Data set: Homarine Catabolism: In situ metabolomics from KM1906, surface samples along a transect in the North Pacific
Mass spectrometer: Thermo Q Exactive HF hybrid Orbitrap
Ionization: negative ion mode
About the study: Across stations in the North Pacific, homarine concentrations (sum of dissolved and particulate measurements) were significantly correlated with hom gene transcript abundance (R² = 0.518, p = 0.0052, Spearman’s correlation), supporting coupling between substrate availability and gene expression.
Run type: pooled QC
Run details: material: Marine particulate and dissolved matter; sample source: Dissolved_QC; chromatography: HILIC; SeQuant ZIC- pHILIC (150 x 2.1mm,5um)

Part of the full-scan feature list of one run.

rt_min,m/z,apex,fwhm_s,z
1.11,91.029,3.5e5,4,-
1.20,61.017,3.9e5,12,-
1.25,106.040,1.9e6,4,1
1.25,107.035,4.2e5,4,-
1.31,116.928,4.4e5,52,-
1.33,61.017,7.1e5,6,-
1.44,298.944,3.1e6,7,1
1.46,80.964,7.4e5,54,-
1.49,172.957,1.7e6,103,-
1.54,106.040,5.8e6,4,-
1.54,83.024,1.9e6,4,-
1.54,107.035,1.3e6,4,-
1.54,109.040,1.2e6,4,-
1.54,82.040,8.4e5,4,-
1.54,132.056,8.3e5,5,-
1.54,91.029,8.0e5,4,-
1.54,65.013,5.3e5,7,-
1.54,145.051,4.3e5,6,-
1.54,61.018,3.8e5,9,-
1.54,134.035,3.5e5,6,-
1.54,133.051,3.4e5,4,-
1.54,123.055,3.4e5,11,-
1.55,255.233,8.6e5,433,-
1.55,87.044,4.0e5,12,-
1.58,293.176,4.9e5,8,-
1.60,210.060,4.0e5,24,-
1.61,61.987,2.8e6,20,-
1.61,141.000,1.5e6,10,-
1.61,199.170,7.1e5,8,-
1.61,148.112,6.9e5,10,-
1.61,185.154,6.2e5,8,-
1.61,283.265,5.0e5,131,-
1.61,135.035,3.6e5,8,-
1.61,232.925,3.3e5,85,-
1.63,212.075,6.1e8,10,1
1.63,92.050,3.9e5,16,-
1.64,198.059,5.4e5,6,-
1.64,61.001,5.3e5,75,-
1.64,227.332,3.7e5,7,-
1.66,166.054,1.3e6,110,-
